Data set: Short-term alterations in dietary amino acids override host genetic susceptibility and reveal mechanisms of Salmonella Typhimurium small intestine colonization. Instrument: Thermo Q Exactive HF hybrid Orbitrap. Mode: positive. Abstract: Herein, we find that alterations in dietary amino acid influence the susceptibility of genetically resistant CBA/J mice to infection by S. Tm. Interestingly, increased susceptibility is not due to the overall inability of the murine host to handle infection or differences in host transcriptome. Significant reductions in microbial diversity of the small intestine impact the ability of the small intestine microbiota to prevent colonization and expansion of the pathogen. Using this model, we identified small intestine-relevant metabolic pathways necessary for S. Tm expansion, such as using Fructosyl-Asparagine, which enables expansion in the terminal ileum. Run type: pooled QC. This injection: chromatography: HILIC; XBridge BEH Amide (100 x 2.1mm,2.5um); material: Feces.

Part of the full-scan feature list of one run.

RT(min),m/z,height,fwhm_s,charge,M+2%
1.87,123.0551,7.7e6,1,-,-
1.89,123.0552,1.7e7,1,1,-
1.92,239.1488,5.8e6,8,1,1
1.92,195.1227,1.3e7,5,-,-
1.93,123.0552,2.9e7,3,1,-
1.94,123.0552,2.9e7,1,1,-
1.97,123.0552,2.4e7,3,-,-
1.99,550.3406,4.5e6,16,-,-
2.11,515.3149,1.5e7,15,1,-
2.11,498.2882,5.3e6,14,-,-
2.12,523.3588,4.0e6,14,-,-
2.16,522.3554,1.5e7,14,-,-
2.17,220.1179,4.6e6,2,-,-
2.18,525.3744,1.3e7,13,1,-
2.20,524.3709,4.3e7,13,-,-
2.20,520.3397,1.3e7,13,-,-
2.20,220.1179,6.8e6,5,1,-
2.21,496.3395,7.9e7,13,1,5
2.35,139.0502,1.6e7,1,-,-
2.36,139.0502,2.6e7,1,-,-
2.39,500.3037,4.0e7,17,1,-
2.39,482.3238,7.0e6,13,-,-
2.39,139.0502,3.9e7,2,1,-
2.41,517.3305,7.4e7,17,1,5
2.41,482.2934,1.5e7,23,1,-
2.41,514.2833,8.3e6,14,1,-
2.41,999.6000,4.0e6,15,1,-
2.42,496.2727,1.1e7,16,-,-
2.43,464.2829,2.1e7,21,1,4
2.47,501.2524,5.9e6,10,1,4
2.50,531.3098,6.0e7,30,1,4
2.50,500.2491,2.3e7,9,-,-
2.61,503.3148,5.1e6,16,-,-
2.74,252.1091,1.2e7,2,-,-
2.80,486.2334,1.3e7,10,1,4
2.80,136.0619,5.0e6,3,-,-
2.82,136.0619,5.2e6,1,-,-
2.83,74.0964,5.9e6,7,-,-
2.84,74.0964,5.7e6,1,1,-
2.84,252.1091,3.3e7,6,1,1
2.84,136.0619,5.4e6,3,-,-
2.87,493.2809,2.7e7,13,1,5
3.13,462.2671,5.0e6,22,-,-
3.14,279.1702,4.0e6,9,1,-
3.18,534.3284,1.1e8,21,-,-
3.18,535.3213,1.4e7,21,1,5
3.18,137.0458,1.3e7,7,1,-
3.18,1031.5902,3.0e7,18,1,23
3.22,533.3254,3.5e8,21,-,-
3.22,480.2778,5.3e7,38,1,4
3.22,498.2884,3.6e7,20,1,4
3.22,535.3312,1.7e7,20,-,-
3.22,514.2834,7.1e6,20,-,-
3.26,184.0639,4.6e6,9,1,5
3.28,114.0661,2.4e7,1,-,-
3.29,245.1860,1.1e7,8,1,-
3.29,114.0661,4.5e7,1,-,-
3.30,115.0694,4.2e6,2,-,-
3.30,433.1339,4.1e6,6,1,-
3.33,114.0661,3.0e8,2,1,-
3.37,114.0660,3.7e8,2,1,-
3.38,115.0631,4.1e6,7,1,-
3.38,114.0661,3.7e8,2,1,-
3.38,227.1250,3.2e7,3,-,-
3.40,629.3575,5.1e6,13,1,-
3.41,114.0661,3.6e8,1,-,-
3.42,114.0661,3.5e8,4,-,-
3.43,529.2942,7.0e6,15,-,-
3.47,114.0661,2.3e8,2,-,-
3.49,137.0458,7.1e6,5,1,-
3.50,114.0661,9.5e7,2,-,-
3.52,137.0458,6.2e6,2,-,-
3.61,533.3490,4.8e6,2,-,-
3.67,533.3016,6.8e6,22,1,-
3.68,533.3493,5.1e6,9,-,-
3.68,536.3343,4.3e6,23,-,-
3.70,463.2705,5.1e6,23,-,-
3.73,533.3254,7.9e8,23,1,5
3.73,516.2990,1.0e8,33,1,4
3.73,462.2671,1.8e7,22,-,-
3.73,499.2918,1.5e7,22,-,-
3.75,1049.6197,1.1e7,20,-,-
3.77,498.2884,5.3e7,22,-,-
3.77,104.1070,3.2e7,1,-,-
3.77,518.3053,4.9e6,32,-,-
3.78,1034.5934,4.1e6,19,-,-
3.78,1031.5901,6.0e7,19,1,-
3.79,104.1070,5.9e7,2,-,-
3.79,1033.5951,1.2e7,19,-,-
3.79,133.3291,5.2e6,22,-,-
3.79,533.3492,4.5e6,2,1,-
3.81,104.1070,1.2e8,1,1,-
3.81,1048.6166,2.0e7,20,-,-
3.82,104.1070,2.4e8,2,1,-
3.82,533.3063,5.3e6,9,1,-
3.88,104.1070,4.9e8,1,-,-
3.89,104.1070,6.2e8,2,-,-
3.90,105.1103,3.4e7,4,1,-
3.91,104.1070,6.5e8,2,1,-
3.92,105.1103,3.6e7,3,-,-
3.93,104.1070,6.5e8,1,-,-
3.94,104.1070,6.3e8,4,1,-
3.99,148.1332,9.5e6,2,-,-
4.00,632.4048,8.8e6,7,1,5
4.01,104.1070,1.6e8,2,-,-
4.03,76.0758,5.6e6,2,-,-
4.03,148.1332,1.1e7,2,1,1
4.03,574.3518,6.1e6,7,1,4
4.04,76.0758,7.7e6,1,-,-
4.04,104.1070,6.6e7,2,1,-
4.06,76.0758,9.3e6,2,-,-
4.07,104.1070,4.6e7,4,1,-
4.07,76.0758,9.6e6,2,1,-
4.10,76.0758,7.9e6,2,-,-
4.17,112.0504,6.2e6,1,-,-
4.18,231.1704,5.5e6,3,-,-
4.19,112.0504,1.1e7,1,-,-
4.20,112.0504,1.5e7,2,-,-
4.21,112.0504,1.7e7,1,-,-
4.21,231.1704,7.2e6,5,1,1
4.24,112.0504,2.1e7,1,-,-
4.24,228.0979,3.8e6,2,-,-
4.25,112.0504,2.3e7,2,1,-
4.27,112.0504,2.5e7,1,1,-
4.27,228.0979,4.3e6,4,-,-
4.28,455.1883,2.2e7,8,1,3
4.28,112.0504,2.4e7,2,-,-
4.30,137.0459,5.9e6,1,-,-
4.34,137.0458,1.3e7,2,-,-
4.34,496.1786,4.2e6,5,-,-
4.35,160.1333,6.6e6,1,-,-
4.35,528.3169,5.7e6,11,1,-
4.36,526.3140,1.4e7,7,-,-
4.36,269.0880,5.2e6,7,1,-
4.37,137.0459,1.3e7,5,1,-
4.38,141.0340,4.8e6,7,1,-
4.38,527.3174,3.8e6,6,-,-
4.40,328.1363,4.6e6,5,1,1
4.41,160.1333,1.3e7,4,1,-
4.49,229.1547,9.3e6,2,-,-
4.49,152.0567,7.6e6,2,-,-
4.51,152.0567,1.7e7,1,-,-
4.53,152.0567,3.1e7,1,-,-
4.53,229.1547,1.2e7,2,1,-
4.53,138.0550,4.7e6,2,-,-
4.55,138.0550,5.1e6,2,1,-
4.55,152.0567,3.7e7,2,1,-
4.55,268.1039,1.4e7,7,1,1
4.55,461.1076,1.2e7,5,1,4
4.55,563.3359,9.8e6,7,1,5
4.55,546.3094,8.3e6,8,-,-
4.55,120.1019,6.3e6,5,-,-
4.59,431.0972,3.1e7,7,1,4
4.67,137.0711,6.9e6,2,-,-
4.69,182.0813,7.6e6,6,1,-
4.73,204.1232,1.3e7,2,-,-
4.74,137.0710,2.5e7,1,1,-
4.74,204.1231,2.2e7,1,-,-
4.77,204.1231,3.0e7,2,1,1
4.77,146.0924,8.9e6,1,-,-
4.77,205.0972,6.1e6,1,-,-
4.77,188.0707,4.7e6,1,-,-
4.81,205.0972,2.4e7,2,-,-
4.81,188.0706,1.8e7,1,-,-
4.81,146.0924,1.3e7,1,1,-
4.81,166.0863,1.2e7,1,-,-
4.83,120.0807,1.7e7,1,-,-
4.85,120.0807,5.0e7,2,-,-
4.85,103.0543,4.8e6,2,-,-
4.87,188.0706,4.5e7,7,1,1
4.87,208.1160,8.5e6,7,1,-
4.87,191.0894,5.5e6,3,1,-
4.88,120.0807,1.1e8,2,-,-
4.88,205.0972,6.4e7,6,1,1
4.88,409.1868,5.2e6,5,1,-
4.90,103.0543,9.5e6,3,1,-
4.90,191.0894,5.1e6,2,-,-
4.90,166.0862,2.4e8,5,1,-
4.90,121.0840,9.9e6,3,1,-
4.90,128.1309,6.3e6,3,1,-
4.91,121.0841,9.6e6,1,-,-
4.91,120.0807,1.1e8,3,1,-
4.91,174.1365,2.3e7,3,-,-
4.92,103.0543,9.1e6,4,-,-
4.92,128.1309,6.9e6,2,-,-
4.93,120.0807,1.0e8,1,1,-
4.93,217.1547,1.2e7,5,1,-
4.94,120.0807,8.4e7,2,-,-
4.95,132.1019,1.7e7,1,-,-
4.97,120.0807,5.3e7,1,-,-
4.98,86.0968,2.2e7,1,-,-
4.98,146.1176,5.9e6,1,-,-
4.99,86.0968,2.6e7,1,-,-
5.00,86.0968,3.5e7,1,-,-
5.01,132.1018,2.1e8,1,-,-
5.01,146.1176,7.3e6,2,1,-
5.02,86.0968,5.6e7,2,-,-
5.03,133.1052,1.8e7,3,-,-
5.04,86.0968,6.8e7,1,-,-
5.05,86.0968,6.7e7,3,1,-
5.05,132.1019,2.6e8,5,1,-
5.06,263.1390,7.0e6,8,-,-
5.08,86.0968,6.1e7,3,-,-
5.09,628.4027,4.2e6,5,1,7
5.11,133.1052,7.9e6,2,-,-
5.14,132.1019,4.3e7,2,-,-
5.17,254.1611,3.0e7,7,-,-
5.19,132.1019,1.5e7,1,-,-
5.20,229.1548,6.8e6,4,-,-
5.20,611.2666,1.2e7,6,1,7
5.20,132.1019,1.4e7,2,-,-
5.20,565.1553,3.9e6,6,1,6
5.23,229.1547,8.2e6,2,-,-
5.23,943.5257,8.0e6,4,1,17
5.23,118.0861,3.9e6,2,-,-
5.23,132.1020,9.9e6,1,-,-
5.25,118.0862,4.5e6,2,1,-
5.26,132.1019,1.6e7,1,-,-
5.27,229.1547,8.2e6,3,-,-
5.27,132.1019,2.3e7,1,-,-
5.27,86.0968,1.3e7,1,-,-
5.28,86.0968,1.6e7,1,-,-
5.28,215.1391,3.9e6,1,-,-
5.29,132.1019,5.7e7,1,1,-
5.30,86.0968,3.0e7,1,-,-
5.30,215.1391,9.3e6,1,-,-
5.31,86.0968,4.4e7,1,-,-
5.33,229.1547,8.2e6,2,1,-
5.34,215.1391,1.8e7,4,1,1
5.34,132.1018,1.5e8,1,-,-
5.34,86.0968,6.2e7,2,1,-
5.34,203.1391,6.0e6,1,-,-
5.34,86.0968,6.0e7,3,1,-
5.35,132.1019,1.4e8,2,1,-
5.36,513.2992,4.6e6,5,1,4
5.36,86.0968,5.2e7,1,-,-
5.37,133.1052,8.0e6,3,-,-
5.37,203.1391,1.4e7,2,1,1
5.38,86.0968,5.6e7,3,-,-
5.39,132.1019,8.8e7,2,-,-
5.41,577.3343,4.2e6,3,1,5
5.50,122.9244,8.1e6,2,-,-
5.52,122.9244,9.3e6,2,1,15
5.52,156.0422,7.8e6,1,1,-
5.52,118.0861,7.7e6,1,-,-
5.53,290.8471,5.3e6,5,1,30
5.53,122.9245,8.7e6,2,1,16
5.55,119.0895,5.7e6,1,-,-
5.56,150.0584,1.3e7,1,-,-
5.57,118.0860,2.1e8,1,-,-
5.58,156.0421,7.0e7,2,1,7
5.58,133.0318,6.7e6,1,-,-
5.58,118.0860,3.4e8,2,-,-
5.59,150.0584,3.4e7,2,-,-
5.60,119.0898,2.2e7,1,-,-
5.61,118.0860,4.4e8,3,1,-
5.61,133.0318,1.0e7,4,1,5
5.62,235.1652,4.1e6,4,1,-
5.62,273.1209,9.6e6,4,1,7
5.63,118.0861,4.1e8,1,-,-
5.66,118.0861,2.1e8,2,-,-
5.69,118.0861,7.9e7,2,-,-
5.73,171.1689,2.6e8,1,-,-
5.73,229.1547,1.1e7,1,-,-
5.73,189.1234,9.3e6,2,-,-
5.74,118.0862,1.2e7,3,-,-
5.74,497.1334,5.9e6,4,1,4
5.74,215.1391,4.0e6,5,-,-
5.76,189.1234,1.1e7,2,1,-
5.76,171.1689,4.6e8,4,1,1
5.76,162.1125,5.0e7,4,1,1
5.76,613.2821,2.9e7,7,1,7
5.76,229.1547,1.9e7,4,1,1
5.76,165.1314,1.0e7,4,1,-
5.76,172.1722,3.1e7,1,1,-
5.76,259.0924,1.6e7,4,1,1
5.76,271.1399,6.5e6,5,1,-
5.76,170.1628,4.7e6,3,-,-
5.78,172.1727,2.4e7,1,1,-
5.81,153.1584,8.1e6,2,1,-
5.82,74.0964,4.2e6,4,-,-
5.84,74.0964,4.0e6,3,-,-
5.85,265.1117,6.9e6,6,-,-
5.87,118.0862,4.8e6,3,-,-
5.93,118.0862,4.3e6,2,-,-
5.93,695.3782,4.5e6,6,1,6
5.94,118.0861,7.4e6,1,-,-
5.96,118.0861,1.3e7,1,-,-
5.97,72.0808,7.7e6,1,-,-
5.97,118.0861,2.7e7,2,-,-
5.98,136.0758,4.4e6,1,-,-
5.99,165.0547,5.0e6,1,-,-
5.99,72.0808,1.3e7,1,-,-
6.00,118.0861,6.2e7,3,-,-
6.00,72.0808,1.4e7,1,-,-
6.00,136.0758,7.7e6,1,-,-
6.00,126.1365,4.0e6,2,-,-
6.01,323.1825,7.4e6,4,1,-
6.03,72.0808,2.2e7,2,-,-
6.03,282.1196,6.6e6,6,1,-
6.03,126.1365,6.7e6,2,-,-
6.04,182.0813,8.2e7,3,1,1
6.04,165.0547,1.4e7,3,1,-
6.04,136.0758,1.3e7,2,1,-
6.04,229.1548,6.8e6,2,-,-
6.04,123.0440,4.9e6,3,1,-
6.05,72.0808,2.6e7,2,-,-
6.06,229.1547,1.0e7,1,-,-
6.07,118.0861,7.8e7,4,1,-
6.07,72.0808,2.6e7,1,1,-
6.07,183.0847,6.9e6,1,-,-
6.08,72.0808,2.6e7,2,-,-
6.08,119.0896,4.2e6,2,-,-
6.09,72.0808,2.4e7,1,-,-
6.09,367.1499,9.7e6,6,1,-
6.09,126.1365,9.4e6,5,1,-
6.10,695.3780,8.1e6,5,1,7
6.11,328.1389,1.2e7,5,-,-
6.11,116.0705,6.9e6,1,-,-
6.12,171.1690,2.6e7,3,-,-
6.12,229.1547,1.9e7,3,1,1
6.12,72.0808,1.3e7,2,-,-
6.12,126.1365,6.5e6,2,-,-
6.13,116.0705,1.7e7,1,-,-
6.13,72.0808,1.0e7,2,-,-
6.14,116.0705,2.4e7,1,-,-
6.17,187.1078,4.3e6,2,-,-
6.17,171.1689,7.2e7,3,1,1
6.17,116.0705,5.9e7,3,-,-
6.17,90.9770,4.6e6,1,-,-
6.18,226.9515,8.1e6,1,-,-
6.18,160.0345,7.4e6,1,-,-
6.18,116.0705,5.4e7,1,-,-
6.18,118.0862,3.9e6,3,-,-
6.18,171.1690,7.2e7,3,1,1
6.18,187.1078,4.3e6,1,1,-
6.19,90.9770,1.1e7,1,-,-
6.19,162.1125,7.9e6,6,1,-
6.20,116.0705,6.3e7,2,-,-
6.20,226.9515,2.5e7,1,-,-
6.20,158.9641,6.1e6,1,-,-
6.22,116.0705,6.2e7,1,1,-
6.22,90.9770,2.0e7,2,-,-
6.22,158.9641,9.7e6,1,-,-
6.23,116.0705,5.6e7,2,-,-
6.23,90.9770,2.2e7,1,-,-
6.23,160.0345,1.7e7,4,-,-
6.23,296.0093,5.1e6,5,1,-
6.23,226.9515,4.6e7,2,1,1
6.24,362.9261,1.0e7,5,1,-
6.24,430.9137,9.0e6,5,1,3
6.24,498.9011,5.6e6,5,1,3
6.24,294.9389,5.5e6,5,1,3
6.24,566.8885,3.9e6,5,-,-
6.25,90.9769,2.2e7,2,1,1
6.25,158.9641,1.1e7,3,1,1
6.25,116.0705,4.5e7,1,-,-
6.25,229.1547,5.3e6,4,-,-
6.26,90.9769,2.1e7,1,1,-
6.26,126.0219,5.9e6,2,-,-
6.26,116.0705,3.1e7,1,1,-
6.27,126.0219,7.5e6,2,-,-
6.28,169.9858,5.7e6,3,-,-
6.30,126.0219,9.2e6,2,-,-
6.32,126.0219,9.1e6,3,1,-
6.36,116.0706,4.9e6,5,-,-
6.41,205.0684,1.2e7,1,-,-
6.46,350.1210,6.8e6,8,1,2
6.47,205.0683,3.9e7,5,1,1
6.48,339.1639,4.7e6,5,1,-
6.49,203.0527,1.9e7,6,1,2
6.50,367.1499,5.8e6,7,1,-
6.50,328.1390,2.6e7,8,1,-
6.50,310.1285,4.5e6,8,1,-
6.51,268.1268,5.5e6,8,1,-
6.52,153.1585,4.7e6,2,-,-
6.53,153.1585,5.5e6,3,-,-
6.61,267.1340,5.6e6,6,1,-
6.61,203.0527,8.8e6,1,-,-
6.64,219.1341,8.8e6,5,1,1
6.67,203.0527,2.7e7,5,1,1
6.67,276.1442,1.3e7,8,1,-
6.68,294.1546,5.8e7,9,1,1
6.72,316.1367,4.6e6,19,1,-
6.73,189.1234,1.1e7,5,1,1
6.77,187.1078,1.6e7,5,1,1
6.78,346.0910,7.4e6,7,1,-
6.80,387.2964,4.9e6,4,1,-
6.82,261.1445,6.5e6,7,1,-
6.82,236.1493,4.0e6,6,1,-
6.82,213.1234,8.8e6,21,-,-
6.86,201.9839,2.0e7,3,1,9
6.87,201.9839,2.0e7,1,1,1
6.89,176.0918,5.4e6,6,1,1
6.90,312.1110,6.5e6,9,1,-
6.95,295.1289,4.2e6,5,1,-
6.96,132.0768,7.5e6,1,-,-
6.97,246.1449,5.7e6,4,1,-
6.99,132.0768,5.7e7,1,-,-
7.00,132.0768,8.8e7,1,-,-
